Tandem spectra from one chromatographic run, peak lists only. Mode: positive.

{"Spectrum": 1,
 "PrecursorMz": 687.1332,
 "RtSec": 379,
 "moz": [99.0757, 101.0913, 115.0730, 117.0875, 166.1260, 175.1309, 177.1262, 191.1299, 195.1470, 283.2595, 342.2154, 467.2965, 505.3381, 603.4477, 604.4479, 605.4435, 683.5053, 684.4747, 684.5472, 685.4403, 685.4866, 687.1357],
 "I": [12, 8, 8, 11, 7, 13, 5, 5, 7, 10, 6, 6, 6, 12, 9, 9, 5, 7, 8, 17, 15, 100]}

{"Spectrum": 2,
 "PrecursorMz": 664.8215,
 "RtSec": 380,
 "moz": [87.0380, 99.0770, 108.0828, 115.0701, 117.0878, 137.1022, 157.1215, 166.1261, 175.1303, 204.1551, 233.1727, 291.2144, 292.2173, 325.1976, 407.3098, 439.2055, 495.2607, 551.3271, 607.3906, 661.4587, 662.4586, 662.5064],
 "I": [14, 25, 69, 24, 100, 34, 20, 24, 69, 20, 49, 9, 10, 9, 10, 10, 15, 15, 27, 11, 12, 9]}

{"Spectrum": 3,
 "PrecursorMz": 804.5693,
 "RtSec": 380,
 "moz": [81.0258, 99.0750, 108.0816, 115.0703, 117.0880, 157.1184, 166.1239, 175.1318, 185.1154, 186.1208, 215.1435, 233.1754, 244.1650, 273.1862, 291.2130, 302.2092, 331.2349, 387.2358, 447.2938, 505.3352, 563.3713, 801.0308],
 "I": [37, 40, 44, 60, 100, 44, 33, 96, 36, 75, 55, 63, 45, 41, 38, 28, 42, 28, 28, 29, 31, 35]}

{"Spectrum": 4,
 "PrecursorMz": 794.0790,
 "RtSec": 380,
 "moz": [87.0412, 99.0768, 101.0923, 108.0812, 115.0730, 117.0868, 137.1036, 166.1263, 173.1169, 175.1310, 195.1461, 204.1527, 233.1736, 262.1965, 283.2633, 291.2190, 320.2354, 349.2581, 407.2984, 425.3123, 791.5438, 792.5410],
 "I": [24, 30, 23, 49, 22, 54, 63, 40, 14, 100, 30, 34, 81, 39, 12, 31, 14, 22, 17, 18, 13, 12]}

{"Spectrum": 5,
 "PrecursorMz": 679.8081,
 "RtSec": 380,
 "moz": [99.0786, 117.0894, 206.1399, 244.1642, 247.8297, 267.1735, 302.2114, 337.1049, 338.1071, 365.1370, 366.1423, 367.1418, 409.2635, 438.2829, 438.7901, 467.3037, 467.8112, 563.3720, 677.4651],
 "I": [4, 5, 4, 5, 4, 6, 5, 45, 14, 100, 35, 7, 7, 5, 7, 9, 5, 4, 9]}

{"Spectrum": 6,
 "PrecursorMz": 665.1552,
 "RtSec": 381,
 "moz": [87.0378, 99.0749, 101.0929, 108.0830, 115.0712, 117.0872, 118.0910, 137.1037, 157.1211, 166.1228, 175.1301, 195.1488, 233.1732, 291.2154, 495.2643, 496.2701, 551.3286, 552.3259, 607.3928, 608.3942, 663.4534, 663.5491],
 "I": [11, 10, 11, 21, 32, 100, 8, 32, 19, 8, 64, 10, 27, 12, 39, 15, 33, 27, 40, 26, 68, 8]}

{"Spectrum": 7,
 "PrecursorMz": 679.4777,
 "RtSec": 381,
 "moz": [215.1440, 247.8295, 267.1772, 337.1057, 338.1111, 365.1361, 366.1385, 409.2661, 409.7693, 438.2932, 496.8289, 525.3546, 554.3745, 677.4872],
 "I": [8, 8, 4, 34, 7, 100, 19, 6, 4, 8, 5, 6, 5, 6]}

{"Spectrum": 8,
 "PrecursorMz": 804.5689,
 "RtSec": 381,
 "moz": [99.0752, 101.0923, 115.0715, 117.0880, 157.1016, 157.1185, 175.1315, 185.1164, 186.1228, 215.1431, 233.1748, 244.1660, 273.1863, 291.2160, 302.2076, 331.2231, 389.2620, 447.2914, 505.3321, 563.3757, 737.5009, 801.5323],
 "I": [34, 37, 32, 100, 42, 40, 94, 24, 78, 70, 73, 90, 73, 26, 49, 28, 27, 38, 36, 24, 28, 34]}

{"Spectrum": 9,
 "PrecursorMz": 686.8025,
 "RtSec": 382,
 "moz": [87.0414, 99.0782, 101.0890, 108.0837, 117.0884, 175.1311, 186.1261, 193.7756, 195.1447, 204.1540, 231.1609, 282.2799, 293.1766, 331.2243, 389.2536, 409.7739, 467.3053, 496.3270, 604.4479, 683.3861, 683.5078, 686.8002],
 "I": [3, 5, 3, 4, 6, 5, 4, 3, 4, 6, 3, 3, 3, 3, 3, 4, 4, 4, 3, 3, 7, 100]}

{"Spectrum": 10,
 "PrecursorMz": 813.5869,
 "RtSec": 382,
 "moz": [99.0760, 115.0710, 145.1183, 157.1189, 175.1267, 186.1217, 215.1424, 233.1716, 244.1641, 302.7070, 331.2393, 389.2563, 438.2931, 466.3012, 467.3064, 505.3356, 525.3519, 525.8567, 554.3691, 737.5023, 811.6225, 813.5785],
 "I": [42, 47, 37, 35, 41, 77, 45, 64, 50, 34, 42, 73, 33, 35, 52, 43, 51, 36, 38, 53, 37, 100]}

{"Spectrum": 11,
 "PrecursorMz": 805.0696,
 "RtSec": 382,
 "moz": [99.0756, 101.0918, 115.0727, 117.0874, 157.1182, 175.1315, 185.1156, 186.1225, 215.1448, 233.1746, 244.1651, 273.1867, 302.2082, 331.2253, 389.2588, 505.3336, 563.3765, 621.4198, 679.4591, 737.5046, 801.0332, 801.5410],
 "I": [30, 39, 44, 84, 31, 72, 27, 100, 79, 41, 72, 84, 50, 30, 30, 34, 31, 40, 32, 31, 28, 34]}

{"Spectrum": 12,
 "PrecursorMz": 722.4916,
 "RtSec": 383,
 "moz": [117.0866, 137.1037, 175.1316, 439.2058, 495.2667, 496.2733, 551.3278, 552.3341, 607.3919, 608.3952, 609.3968, 663.4512, 664.4567, 665.4576, 685.4351, 686.4387],
 "I": [9, 5, 11, 10, 14, 8, 30, 10, 44, 23, 6, 100, 55, 9, 17, 4]}

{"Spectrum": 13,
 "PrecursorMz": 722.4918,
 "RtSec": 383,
 "moz": [108.0837, 117.0884, 383.1388, 439.2036, 440.2137, 495.2654, 551.3268, 552.3309, 553.3343, 607.3909, 608.3922, 609.3994, 663.4538, 664.4561, 665.4611, 685.4335, 686.4344],
 "I": [4, 5, 5, 9, 4, 22, 26, 10, 4, 30, 19, 6, 100, 41, 12, 14, 5]}

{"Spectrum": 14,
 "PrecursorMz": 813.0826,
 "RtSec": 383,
 "moz": [117.0872, 175.1312, 186.1221, 215.1440, 244.1623, 267.1786, 273.1871, 302.2058, 331.2294, 409.2641, 438.2881, 438.7848, 447.2983, 467.8129, 505.3352, 554.3731, 563.3716, 583.3933, 621.4257, 653.5988, 737.4893, 813.0827],
 "I": [28, 28, 44, 29, 28, 26, 39, 43, 24, 29, 35, 27, 26, 25, 58, 25, 24, 36, 24, 25, 24, 100]}

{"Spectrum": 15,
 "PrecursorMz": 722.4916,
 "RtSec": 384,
 "moz": [439.2048, 495.2655, 496.2718, 551.3279, 552.3338, 607.3896, 608.3930, 609.3995, 663.4540, 664.4566, 665.4596, 685.4388],
 "I": [5, 19, 5, 25, 10, 47, 19, 6, 100, 50, 9, 13]}

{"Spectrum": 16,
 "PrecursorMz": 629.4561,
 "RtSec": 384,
 "moz": [81.0244, 115.1072, 117.0901, 137.1036, 173.1509, 175.1324, 185.1316, 214.1525, 221.1376, 227.0431, 231.1953, 233.1731, 243.1739, 291.2175, 347.2865, 369.2607, 375.2229, 411.3623, 481.2414, 503.3643, 505.3355, 627.4747],
 "I": [37, 41, 28, 20, 92, 30, 48, 100, 15, 15, 34, 39, 22, 15, 20, 13, 14, 15, 13, 13, 13, 52]}

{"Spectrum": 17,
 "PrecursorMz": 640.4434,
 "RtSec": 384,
 "moz": [115.1031, 175.1301, 214.1509, 217.1021, 243.1767, 244.1645, 266.1652, 283.2664, 325.1955, 326.2043, 330.7433, 337.1045, 411.3654, 523.2713, 588.4864, 606.4016, 620.4853, 637.4579, 637.5443, 637.9666, 638.5787, 640.4441],
 "I": [2, 2, 2, 3, 3, 2, 2, 2, 4, 2, 3, 5, 4, 1, 2, 1, 2, 2, 3, 2, 2, 100]}

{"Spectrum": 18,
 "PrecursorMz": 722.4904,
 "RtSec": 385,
 "moz": [439.2022, 495.2660, 496.2729, 551.3291, 552.3315, 607.3915, 608.3928, 609.3945, 663.4547, 664.4572, 665.4631, 685.4363],
 "I": [7, 22, 7, 36, 11, 45, 16, 5, 100, 52, 8, 16]}

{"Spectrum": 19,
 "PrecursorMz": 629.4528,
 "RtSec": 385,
 "moz": [81.0268, 101.0900, 115.0715, 115.1082, 117.0867, 173.1523, 174.1567, 185.1301, 214.1553, 231.1949, 233.1682, 243.1741, 272.1971, 272.7001, 289.2416, 311.2148, 369.2577, 371.2391, 429.2890, 487.3370, 545.3677, 627.4711],
 "I": [31, 10, 15, 67, 37, 100, 23, 21, 94, 30, 35, 53, 24, 19, 15, 12, 11, 13, 9, 14, 9, 31]}

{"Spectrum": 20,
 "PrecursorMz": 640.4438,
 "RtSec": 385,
 "moz": [81.0658, 115.1095, 173.1504, 185.1331, 243.9092, 273.1942, 301.2116, 307.2622, 325.1886, 337.0985, 391.2828, 411.3629, 423.3593, 496.3206, 503.3139, 600.3900, 622.5312, 637.4672, 637.9639, 638.4426, 638.4971, 640.4454],
 "I": [1, 2, 3, 3, 2, 1, 2, 1, 2, 1, 1, 3, 1, 1, 1, 1, 1, 1, 5, 1, 4, 100]}

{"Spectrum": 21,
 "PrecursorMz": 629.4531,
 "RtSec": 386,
 "moz": [81.0265, 115.0707, 115.1083, 117.0868, 173.1516, 174.1539, 175.1287, 185.1337, 214.1548, 231.1947, 233.1745, 243.1756, 272.1984, 289.2362, 301.2128, 307.2462, 311.2193, 313.2141, 369.2571, 485.3439, 487.3304, 627.4842],
 "I": [37, 8, 65, 46, 100, 9, 28, 53, 90, 28, 10, 37, 12, 9, 7, 8, 9, 8, 9, 8, 12, 14]}

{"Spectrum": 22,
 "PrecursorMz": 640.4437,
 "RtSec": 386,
 "moz": [81.0262, 115.1056, 173.1517, 181.0851, 185.1305, 214.1554, 261.1399, 272.1939, 283.2653, 297.2799, 311.1913, 325.2029, 337.0992, 338.1143, 369.2633, 407.3615, 411.3612, 606.3884, 637.5047, 637.9696, 638.4658, 640.4453],
 "I": [1, 3, 3, 2, 2, 2, 1, 3, 1, 1, 1, 3, 4, 1, 1, 1, 2, 1, 2, 4, 2, 100]}

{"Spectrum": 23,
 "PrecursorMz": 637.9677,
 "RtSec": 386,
 "moz": [101.0923, 115.1069, 117.0853, 139.0644, 173.1508, 175.1317, 185.1362, 207.1397, 211.0960, 214.1551, 233.1806, 289.2440, 325.1978, 337.1055, 617.4456, 618.4191, 634.4412, 634.5120, 635.4668, 635.5229, 636.4521, 637.9688],
 "I": [29, 23, 30, 28, 28, 29, 42, 23, 24, 48, 22, 21, 28, 32, 47, 28, 21, 28, 100, 62, 32, 48]}

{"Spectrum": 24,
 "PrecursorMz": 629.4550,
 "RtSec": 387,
 "moz": [81.0259, 101.0923, 115.0680, 115.1072, 116.1117, 117.0877, 173.1517, 174.1550, 175.1318, 185.1324, 214.1546, 215.1569, 231.1942, 233.1737, 243.1748, 272.1963, 289.2349, 301.2231, 369.2585, 429.2799, 487.3300, 627.4764],
 "I": [57, 11, 8, 66, 8, 38, 100, 11, 15, 44, 89, 9, 29, 24, 43, 18, 10, 15, 10, 11, 8, 14]}

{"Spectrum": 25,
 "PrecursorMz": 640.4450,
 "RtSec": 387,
 "moz": [81.0255, 115.1076, 173.1541, 185.1339, 214.1557, 217.1086, 231.1932, 243.1729, 272.1979, 325.2037, 325.2701, 326.2001, 337.0707, 403.2737, 417.3164, 596.1956, 602.4825, 620.5115, 637.4631, 637.9688, 638.4690, 640.4435],
 "I": [2, 3, 3, 2, 1, 1, 1, 2, 1, 2, 1, 1, 1, 1, 1, 1, 1, 1, 1, 3, 3, 100]}

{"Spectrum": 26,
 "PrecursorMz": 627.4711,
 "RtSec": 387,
 "moz": [81.0257, 115.1076, 117.0880, 173.1512, 174.1542, 175.1304, 185.1332, 214.1547, 231.1931, 233.1750, 243.1736, 272.1998, 291.2145, 301.2175, 387.2681, 427.3033, 429.2790, 445.3171, 624.0334, 624.6245, 625.0253, 625.4205],
 "I": [31, 56, 37, 100, 24, 23, 41, 74, 25, 15, 29, 16, 16, 12, 11, 9, 13, 11, 94, 9, 16, 12]}

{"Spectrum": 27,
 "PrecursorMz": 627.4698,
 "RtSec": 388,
 "moz": [81.0269, 115.1081, 117.0880, 173.1514, 175.1283, 185.1338, 214.1550, 231.1944, 233.1763, 243.1748, 272.1934, 301.2148, 307.2511, 309.2287, 347.2779, 371.2440, 429.2847, 485.3478, 624.0339, 625.0536, 625.4260, 625.9186],
 "I": [50, 100, 48, 95, 17, 60, 75, 22, 19, 29, 13, 18, 9, 10, 12, 13, 12, 14, 81, 12, 21, 10]}

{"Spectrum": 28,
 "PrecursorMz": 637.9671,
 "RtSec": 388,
 "moz": [108.0817, 115.1045, 173.1549, 175.1342, 183.0972, 185.1346, 189.1408, 200.1775, 214.1547, 273.1960, 325.1969, 326.2006, 382.3434, 475.4156, 485.3416, 506.3540, 614.0682, 634.4565, 635.3113, 635.4860, 635.5264, 637.9630],
 "I": [34, 35, 43, 31, 37, 70, 37, 55, 96, 41, 96, 42, 39, 35, 68, 34, 34, 33, 32, 70, 51, 100]}

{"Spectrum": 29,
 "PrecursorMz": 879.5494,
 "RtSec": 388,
 "moz": [217.1033, 218.1070, 822.2408],
 "I": [100, 12, 4]}

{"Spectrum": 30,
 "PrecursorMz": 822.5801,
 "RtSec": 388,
 "moz": [87.0387, 99.0764, 101.0905, 115.0728, 117.0881, 137.1029, 166.1253, 175.1320, 176.1366, 215.1600, 233.1757, 262.1976, 273.1841, 291.2146, 313.2010, 349.2553, 357.2051, 407.2993, 465.3448, 483.3609, 737.4942, 820.9136],
 "I": [49, 24, 25, 36, 77, 36, 63, 100, 20, 19, 88, 19, 18, 43, 20, 22, 20, 24, 18, 17, 17, 65]}

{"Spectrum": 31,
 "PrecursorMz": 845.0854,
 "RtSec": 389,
 "moz": [81.0263, 87.0380, 117.0873, 137.1070, 157.1205, 175.1284, 186.1202, 253.8452, 273.1838, 291.2101, 322.2219, 447.2903, 664.4573, 682.6358, 841.5057, 841.5757, 841.9229, 842.0959, 842.2409, 842.5902, 843.5791, 845.0793],
 "I": [5, 6, 12, 5, 6, 5, 6, 9, 6, 5, 6, 5, 5, 5, 5, 16, 7, 8, 6, 14, 47, 100]}

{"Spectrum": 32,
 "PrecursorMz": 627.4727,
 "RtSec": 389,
 "moz": [81.0275, 99.0737, 115.1073, 117.0875, 173.1527, 174.1589, 175.1310, 185.1341, 186.1236, 214.1536, 231.1952, 233.1777, 243.1789, 272.2033, 348.2848, 447.3339, 624.0294, 625.0319, 625.4022, 625.5029, 625.6365, 625.9432],
 "I": [10, 8, 75, 14, 59, 7, 19, 50, 8, 75, 19, 10, 20, 10, 10, 7, 100, 18, 8, 8, 8, 9]}

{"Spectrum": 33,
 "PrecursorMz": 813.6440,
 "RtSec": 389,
 "moz": [115.0705, 175.1323, 186.1239, 215.1444, 233.1728, 267.1759, 306.2083, 365.1334, 380.2457, 380.7497, 438.7743, 467.3020, 496.8355, 525.3531, 554.3685, 583.3917, 583.8923, 612.4219, 641.9443, 670.4523, 811.6253, 813.6431],
 "I": [8, 7, 7, 6, 6, 6, 6, 5, 7, 6, 5, 7, 6, 11, 9, 10, 8, 6, 7, 6, 6, 100]}

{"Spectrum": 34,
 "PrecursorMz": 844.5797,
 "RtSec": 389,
 "moz": [87.0420, 108.0823, 117.0854, 175.1329, 215.1601, 233.1759, 244.1693, 273.1882, 302.2129, 389.2589, 445.2517, 499.3427, 795.5425, 840.6545, 841.4897, 841.5890, 841.9052, 842.0955, 842.2393, 842.5990, 843.0636, 844.5784],
 "I": [3, 3, 6, 3, 3, 5, 4, 4, 4, 4, 2, 2, 3, 5, 2, 10, 7, 5, 7, 10, 4, 100]}

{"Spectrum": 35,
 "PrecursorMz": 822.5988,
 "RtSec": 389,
 "moz": [87.0380, 99.0768, 101.0579, 101.0921, 108.0803, 115.0724, 117.0885, 137.1021, 157.1211, 166.1261, 175.1324, 195.1462, 204.1525, 233.1727, 262.1967, 291.2166, 291.7169, 349.2583, 523.3790, 599.4299, 820.5479, 820.9070],
 "I": [20, 14, 10, 23, 28, 31, 52, 30, 27, 24, 100, 16, 35, 57, 29, 26, 12, 12, 10, 11, 11, 10]}

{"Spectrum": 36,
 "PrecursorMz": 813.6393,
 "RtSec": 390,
 "moz": [87.0397, 115.0691, 157.1182, 175.1333, 228.8145, 233.1778, 267.1765, 273.1850, 283.2664, 305.8750, 409.2620, 438.2819, 447.2908, 467.3095, 496.3371, 499.3436, 500.3528, 526.3480, 612.3988, 795.5376, 811.6202, 813.6439],
 "I": [5, 5, 10, 6, 5, 6, 9, 6, 5, 5, 10, 6, 6, 19, 6, 6, 5, 6, 5, 6, 14, 100]}

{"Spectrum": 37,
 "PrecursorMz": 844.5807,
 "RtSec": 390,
 "moz": [108.0832, 137.1019, 157.1210, 173.1152, 175.1327, 235.1642, 244.1656, 365.1278, 418.3021, 499.3365, 621.4200, 679.4612, 737.4886, 840.6599, 841.0927, 841.5966, 841.9154, 842.1090, 842.2462, 842.5964, 843.0737, 844.5795],
 "I": [2, 3, 2, 2, 5, 3, 2, 2, 2, 2, 3, 2, 2, 3, 2, 5, 3, 6, 2, 9, 4, 100]}

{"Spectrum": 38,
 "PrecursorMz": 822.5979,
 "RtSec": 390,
 "moz": [87.0388, 99.0756, 101.0911, 108.0825, 115.0731, 117.0876, 137.1045, 157.1199, 166.1245, 175.1303, 195.1473, 204.1523, 233.1752, 234.1811, 262.1962, 291.2155, 320.2347, 349.2657, 407.3023, 425.3152, 483.3516, 820.9120],
 "I": [22, 29, 32, 32, 28, 95, 34, 23, 58, 100, 31, 35, 84, 15, 41, 62, 15, 18, 14, 17, 14, 18]}

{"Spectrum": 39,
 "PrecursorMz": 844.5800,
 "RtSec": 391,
 "moz": [87.0401, 99.0782, 117.0878, 175.1332, 186.1229, 215.1442, 235.1629, 244.1660, 302.7112, 365.1316, 389.2482, 499.3378, 563.3753, 795.5406, 840.6585, 841.0976, 841.5859, 841.9208, 842.1036, 842.2504, 842.6046, 844.5798],
 "I": [1, 2, 2, 2, 1, 1, 2, 2, 2, 2, 2, 2, 2, 2, 1, 2, 4, 2, 9, 2, 9, 100]}

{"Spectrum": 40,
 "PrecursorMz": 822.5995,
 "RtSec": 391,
 "moz": [87.0392, 99.0765, 101.0927, 108.0818, 115.0722, 117.0868, 137.1035, 157.1209, 166.1265, 175.1306, 195.1475, 204.1530, 215.1639, 233.1745, 262.1954, 291.2168, 291.7182, 320.2417, 349.2580, 367.2747, 483.3530, 820.5789],
 "I": [13, 20, 22, 33, 31, 49, 41, 23, 21, 100, 24, 39, 16, 62, 32, 45, 12, 11, 10, 15, 13, 18]}

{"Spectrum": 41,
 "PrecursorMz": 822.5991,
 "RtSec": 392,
 "moz": [87.0395, 99.0754, 101.0913, 108.0818, 115.0725, 117.0874, 137.1037, 157.1213, 159.1355, 166.1251, 175.1308, 176.1303, 195.1475, 204.1512, 231.1604, 233.1731, 262.1955, 291.2161, 309.2316, 349.2586, 367.2750, 407.3029],
 "I": [14, 17, 19, 48, 31, 86, 40, 20, 10, 32, 100, 12, 30, 44, 10, 83, 46, 52, 10, 16, 12, 10]}

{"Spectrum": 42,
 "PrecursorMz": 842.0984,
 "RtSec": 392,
 "moz": [99.0765, 101.0908, 117.0872, 118.0936, 137.1009, 157.1205, 166.1271, 175.1336, 186.1227, 233.1602, 244.1641, 273.1859, 291.2239, 302.7112, 331.2292, 523.3844, 563.3866, 621.4186, 679.4615, 738.5056, 839.6560, 842.1050],
 "I": [22, 24, 25, 13, 21, 25, 14, 35, 26, 15, 18, 30, 25, 14, 17, 13, 14, 25, 16, 21, 100, 85]}

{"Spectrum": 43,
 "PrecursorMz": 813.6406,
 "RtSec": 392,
 "moz": [115.0720, 157.1171, 186.1247, 206.1394, 209.1377, 247.8303, 267.1765, 273.1873, 284.2612, 355.0699, 467.3049, 495.3264, 496.3304, 499.3483, 525.3461, 554.3784, 583.3826, 679.4589, 795.5492, 809.6912, 811.6285, 813.6451],
 "I": [4, 6, 6, 4, 4, 6, 5, 5, 4, 4, 6, 4, 4, 6, 10, 5, 5, 4, 4, 5, 10, 100]}

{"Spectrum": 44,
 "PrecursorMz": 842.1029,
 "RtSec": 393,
 "moz": [99.0731, 108.0820, 115.0731, 117.0878, 175.1311, 186.1233, 195.1471, 215.1412, 233.1739, 244.1633, 273.1880, 291.2226, 331.2314, 349.2585, 389.2513, 447.2991, 505.3338, 621.4208, 679.4650, 795.5359, 839.6553, 842.0981],
 "I": [18, 30, 19, 52, 45, 18, 14, 25, 43, 31, 21, 20, 15, 17, 14, 22, 15, 17, 22, 16, 100, 100]}

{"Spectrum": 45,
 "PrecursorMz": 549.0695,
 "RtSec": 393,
 "moz": [87.0391, 108.0810, 115.0709, 117.0884, 121.0967, 137.1028, 157.1211, 166.1188, 175.1298, 195.1438, 233.0434, 233.1730, 234.1812, 264.2719, 283.1194, 337.1039, 367.2719, 522.6049, 546.4079, 546.9395, 547.4369, 547.4931],
 "I": [34, 100, 13, 92, 14, 46, 16, 10, 59, 25, 11, 27, 16, 21, 10, 60, 10, 11, 13, 11, 31, 10]}

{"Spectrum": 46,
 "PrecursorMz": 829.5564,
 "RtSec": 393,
 "moz": [115.0714, 117.0873, 157.1010, 157.1167, 175.1310, 186.1216, 215.1460, 233.1737, 235.1584, 244.1658, 273.1879, 302.2061, 331.2329, 389.2521, 447.2943, 505.3353, 563.3748, 621.4177, 679.4633, 737.5029, 795.5401, 829.5571],
 "I": [15, 53, 24, 24, 30, 42, 39, 27, 14, 28, 48, 34, 16, 14, 31, 23, 42, 32, 22, 35, 21, 100]}

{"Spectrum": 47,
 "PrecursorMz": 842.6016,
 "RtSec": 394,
 "moz": [99.0763, 117.0888, 137.1036, 157.1040, 175.1353, 186.1220, 233.1709, 291.2149, 302.2049, 331.2293, 389.2590, 447.2955, 505.3361, 563.3776, 621.4206, 679.4655, 795.5494, 833.5887, 834.0907, 839.6575, 840.6515, 842.6068],
 "I": [16, 22, 18, 12, 17, 25, 14, 17, 19, 11, 17, 17, 21, 10, 21, 14, 17, 10, 12, 100, 55, 68]}

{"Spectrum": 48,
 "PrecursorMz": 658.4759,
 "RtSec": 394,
 "moz": [81.0272, 115.1087, 116.1090, 117.0863, 173.1509, 174.1583, 175.1322, 185.1294, 214.1516, 231.1963, 233.1807, 243.1727, 251.2007, 272.2014, 272.6975, 289.2407, 290.2387, 301.2169, 301.7200, 429.2779, 551.3270, 607.3976],
 "I": [40, 99, 17, 57, 100, 19, 31, 20, 51, 42, 27, 41, 13, 24, 17, 15, 17, 39, 20, 15, 14, 19]}

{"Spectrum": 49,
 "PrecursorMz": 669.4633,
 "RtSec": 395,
 "moz": [99.0768, 115.1106, 117.0877, 137.1021, 195.1493, 195.8004, 214.1610, 233.1706, 243.1607, 244.1587, 309.2804, 310.2831, 325.2107, 365.1290, 447.2982, 458.2766, 505.3329, 651.6467, 666.9893, 667.5490, 667.6260, 669.4636],
 "I": [4, 5, 3, 6, 5, 4, 4, 7, 3, 3, 5, 3, 4, 6, 5, 3, 3, 3, 4, 22, 3, 100]}

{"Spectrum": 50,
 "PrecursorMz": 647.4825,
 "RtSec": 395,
 "moz": [108.0850, 115.1081, 117.0864, 137.1049, 173.1518, 175.1313, 233.1754, 283.2632, 337.1046, 338.1083],
 "I": [5, 30, 20, 5, 12, 14, 12, 7, 100, 18]}

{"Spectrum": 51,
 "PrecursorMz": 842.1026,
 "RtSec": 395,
 "moz": [87.0406, 115.0735, 117.0871, 157.0996, 157.1208, 166.1229, 175.1325, 186.1225, 215.1482, 233.1751, 244.1655, 273.1887, 360.2473, 447.2905, 505.3381, 563.3748, 621.4217, 737.4914, 795.5544, 834.5942, 839.6606, 842.1050],
 "I": [9, 7, 26, 7, 7, 7, 27, 15, 13, 15, 11, 10, 8, 17, 7, 8, 17, 10, 10, 7, 100, 56]}

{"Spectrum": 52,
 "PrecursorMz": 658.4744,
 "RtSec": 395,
 "moz": [81.0253, 115.1078, 117.0869, 173.1530, 174.1554, 175.1281, 185.1325, 214.1557, 231.1980, 233.1756, 243.1736, 272.1985, 272.7022, 289.2375, 298.7417, 301.2251, 319.2254, 369.2512, 387.2738, 411.3660, 429.2810, 601.4190],
 "I": [39, 78, 41, 100, 15, 28, 48, 85, 33, 17, 32, 17, 20, 17, 12, 17, 9, 12, 10, 14, 17, 10]}

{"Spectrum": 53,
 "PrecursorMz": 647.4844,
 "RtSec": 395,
 "moz": [87.0400, 101.0945, 115.1074, 117.0876, 173.1527, 175.1321, 231.1941, 232.1854, 233.1732, 283.2599, 337.1049, 338.1164, 645.5042],
 "I": [5, 6, 40, 25, 20, 11, 5, 5, 9, 10, 100, 5, 5]}

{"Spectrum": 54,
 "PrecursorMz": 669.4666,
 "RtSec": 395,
 "moz": [81.0254, 99.0717, 108.0813, 115.0720, 117.0865, 175.1333, 185.1366, 214.1545, 224.1678, 233.1763, 243.1745, 244.1656, 309.2770, 325.2009, 365.1371, 369.2506, 411.3644, 621.4208, 666.5609, 666.9860, 667.5517, 669.4647],
 "I": [2, 2, 5, 2, 4, 4, 5, 2, 2, 3, 2, 2, 3, 3, 6, 1, 1, 2, 2, 4, 20, 100]}

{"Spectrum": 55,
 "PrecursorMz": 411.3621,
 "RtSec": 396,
 "moz": [83.0796, 121.0965, 123.1140, 149.1314, 173.1265, 176.1495, 177.1634, 189.1596, 203.1786, 205.1996, 207.2010, 217.1986, 229.2019, 259.2425, 285.2508, 320.2053, 327.2984, 378.2976, 409.3118, 409.3477, 409.3849, 411.3652],
 "I": [6, 4, 5, 8, 4, 4, 7, 4, 3, 5, 3, 5, 4, 6, 4, 3, 5, 3, 3, 5, 14, 100]}

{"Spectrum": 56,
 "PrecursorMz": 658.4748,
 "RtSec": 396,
 "moz": [81.0253, 115.1084, 116.1139, 117.0882, 173.1524, 174.1574, 175.1319, 185.1328, 214.1541, 231.1964, 233.1745, 243.1748, 244.1809, 272.1980, 289.2385, 301.2191, 311.2215, 347.2862, 369.2532, 371.2371, 543.3921, 551.3254],
 "I": [41, 71, 7, 33, 100, 17, 29, 77, 88, 37, 13, 24, 7, 15, 11, 20, 9, 10, 11, 8, 11, 14]}

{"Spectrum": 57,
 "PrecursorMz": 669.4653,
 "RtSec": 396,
 "moz": [101.0916, 117.0850, 147.1152, 166.1261, 173.1560, 185.1382, 214.1546, 233.1710, 243.1814, 301.2102, 309.2807, 313.2030, 325.2006, 365.1353, 415.1822, 650.6442, 666.6124, 667.0024, 667.3920, 667.4926, 667.5502, 669.4666],
 "I": [1, 4, 1, 3, 2, 1, 4, 1, 1, 2, 1, 1, 2, 3, 1, 1, 1, 2, 1, 7, 17, 100]}

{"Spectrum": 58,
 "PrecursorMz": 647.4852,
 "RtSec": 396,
 "moz": [99.0732, 108.0812, 115.0722, 115.1082, 116.1137, 117.0875, 159.1380, 173.1525, 174.1521, 175.1309, 176.1361, 231.1960, 233.1727, 234.1797, 283.2625, 291.2188, 337.1038, 338.1116, 644.5153, 645.4794],
 "I": [5, 5, 5, 36, 8, 59, 5, 27, 6, 38, 6, 6, 14, 5, 6, 6, 100, 8, 7, 6]}

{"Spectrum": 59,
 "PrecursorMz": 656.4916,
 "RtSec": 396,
 "moz": [81.0251, 115.1080, 117.0881, 173.1516, 174.1576, 175.1303, 185.1354, 186.1237, 214.1556, 231.1920, 233.1726, 243.1771, 270.2223, 272.1997, 337.1141, 411.3621, 429.2860, 485.3474, 487.3170, 503.3566, 654.4489, 654.5177],
 "I": [37, 99, 67, 92, 17, 27, 55, 17, 100, 54, 29, 40, 15, 34, 18, 18, 32, 15, 27, 15, 17, 14]}

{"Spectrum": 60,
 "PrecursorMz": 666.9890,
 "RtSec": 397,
 "moz": [87.0402, 108.0816, 115.0705, 117.0876, 173.1530, 175.1201, 185.1306, 231.1353, 233.1699, 272.1967, 337.1046, 365.1389, 495.2622, 551.3303, 552.3316, 607.3934, 608.3671, 609.3905, 663.4541, 664.4624, 665.4564, 666.9977],
 "I": [40, 79, 30, 100, 43, 39, 30, 26, 34, 27, 27, 51, 62, 57, 45, 75, 29, 28, 83, 42, 36, 78]}

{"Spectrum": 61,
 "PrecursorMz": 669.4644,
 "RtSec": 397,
 "moz": [108.0794, 115.0738, 115.1092, 117.0868, 137.1058, 175.1337, 185.1329, 231.1978, 233.1764, 243.1776, 255.1597, 264.1705, 309.2769, 325.1974, 365.1255, 666.4553, 666.5413, 666.6556, 666.9906, 667.4821, 667.5485, 669.4656],
 "I": [3, 2, 2, 2, 2, 2, 1, 1, 2, 1, 1, 1, 3, 1, 2, 1, 2, 2, 9, 4, 18, 100]}

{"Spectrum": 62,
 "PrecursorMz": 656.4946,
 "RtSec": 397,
 "moz": [81.0262, 99.0747, 101.0887, 115.1071, 117.0870, 173.1537, 174.1543, 175.1245, 185.1326, 214.1547, 231.1926, 233.1707, 243.1765, 272.1974, 291.2151, 301.7242, 311.2202, 337.1076, 338.1029, 339.1115, 347.2823, 654.9476],
 "I": [33, 10, 11, 40, 34, 100, 13, 19, 50, 45, 33, 14, 49, 22, 10, 10, 11, 33, 15, 27, 10, 9]}

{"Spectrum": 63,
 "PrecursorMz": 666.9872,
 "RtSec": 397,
 "moz": [115.1100, 117.0878, 137.1059, 157.1218, 173.1508, 175.1311, 185.1333, 243.1732, 301.2149, 309.2734, 349.2654, 365.1389, 495.2655, 551.3226, 552.3214, 607.3825, 608.3904, 663.4602, 663.5312, 664.4681, 665.4534, 666.9868],
 "I": [50, 92, 44, 44, 100, 64, 76, 44, 32, 46, 36, 37, 96, 66, 32, 68, 80, 78, 32, 57, 37, 63]}

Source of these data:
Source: Homo sapiens
Mass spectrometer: maXis
This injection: clinical group: healthy; material: skin
Study: DrugMetabolism
